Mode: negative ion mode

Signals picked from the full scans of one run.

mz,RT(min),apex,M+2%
368.984,12.30,5.1e0,-
118.926,12.35,1.0e1,-
134.895,12.35,9.1e0,-
177.863,12.35,3.0e0,-
100.932,12.36,1.9e1,-
143.901,12.36,8.4e0,-
340.855,12.38,8.1e0,-
143.898,12.43,1.0e1,-
158.896,12.50,1.5e1,-
169.873,12.52,5.6e0,-
136.894,12.53,6.4e0,-
160.893,12.57,2.0e1,-
174.866,12.57,1.4e1,-
311.176,12.58,6.1e0,-
117.926,12.60,1.5e1,-
146.931,12.60,7.4e0,-
158.893,12.62,1.3e1,-
340.862,12.62,6.1e0,-
270.866,12.64,1.3e1,-
123.906,12.64,3.0e0,-
161.892,12.65,2.1e1,-
309.173,12.65,1.3e1,-
125.929,12.65,7.1e0,-
144.930,12.65,5.4e0,-
146.899,12.67,1.4e1,-
118.929,12.69,1.1e1,-
160.892,12.70,1.9e1,-
114.933,12.72,7.1e0,-
221.842,12.72,4.1e0,-
142.886,12.74,1.1e1,-
164.895,12.75,2.3e1,-
101.968,12.75,5.1e0,-
129.934,12.77,7.1e0,-
174.860,12.79,1.2e1,-
143.899,12.79,1.1e1,-
136.896,12.79,8.1e0,-
174.865,12.81,1.5e1,-
137.009,12.81,1.2e1,-
127.931,12.82,4.1e0,-
171.880,12.84,6.5e0,-
187.882,12.84,4.3e0,-
161.891,12.86,1.7e1,-
246.863,12.86,6.1e0,-
244.858,12.87,5.8e0,-
201.897,12.89,1.0e1,-
309.179,12.89,9.1e0,-
609.146,12.89,5.1e0,-
311.174,12.91,1.7e1,-
342.851,12.91,4.1e0,-
112.986,12.92,1.7e1,-
142.890,12.94,1.1e1,-
146.901,12.98,1.3e1,-
297.247,12.98,7.1e0,-
160.893,12.99,2.2e1,-
144.889,12.99,1.9e1,-
299.260,12.99,9.1e0,-
136.895,12.99,7.1e0,-
199.853,13.01,5.1e0,-
117.930,13.03,1.5e1,-
144.924,13.03,1.1e1,-
169.879,13.03,9.1e0,-
118.927,13.04,1.6e1,-
134.895,13.04,8.1e0,-
261.813,13.04,7.1e0,-
145.898,13.04,6.1e0,-
311.176,13.08,1.7e1,-
486.284,13.08,1.4e1,-
220.830,13.09,4.1e0,-
161.894,13.15,1.7e1,-
178.849,13.16,1.0e1,-
198.899,13.16,8.1e0,-
112.985,13.18,1.3e1,-
142.888,13.18,1.3e1,-
102.932,13.18,7.5e0,-
486.301,13.21,1.1e1,-
164.892,13.23,1.8e1,-
159.895,13.25,2.1e1,-
169.876,13.25,7.1e0,-
113.929,13.25,4.1e0,-
160.894,13.26,2.1e1,-
309.176,13.26,1.7e1,-
293.179,13.26,5.1e0,-
136.893,13.28,9.4e0,-
297.245,13.28,6.1e0,-
143.893,13.28,6.1e0,-
201.895,13.30,1.0e1,-
163.882,13.30,3.5e0,-
144.891,13.32,2.3e1,-
140.900,13.32,1.0e1,-
180.843,13.32,7.1e0,-
134.896,13.33,1.1e1,-
104.929,13.33,5.1e0,-
167.876,13.33,4.8e0,-
164.897,13.35,2.3e1,-
114.936,13.38,6.1e0,-
174.867,13.40,1.7e1,-
311.170,13.40,1.1e1,-
134.891,13.42,7.1e0,-
158.895,13.43,1.7e1,-
381.234,13.45,8.1e0,-
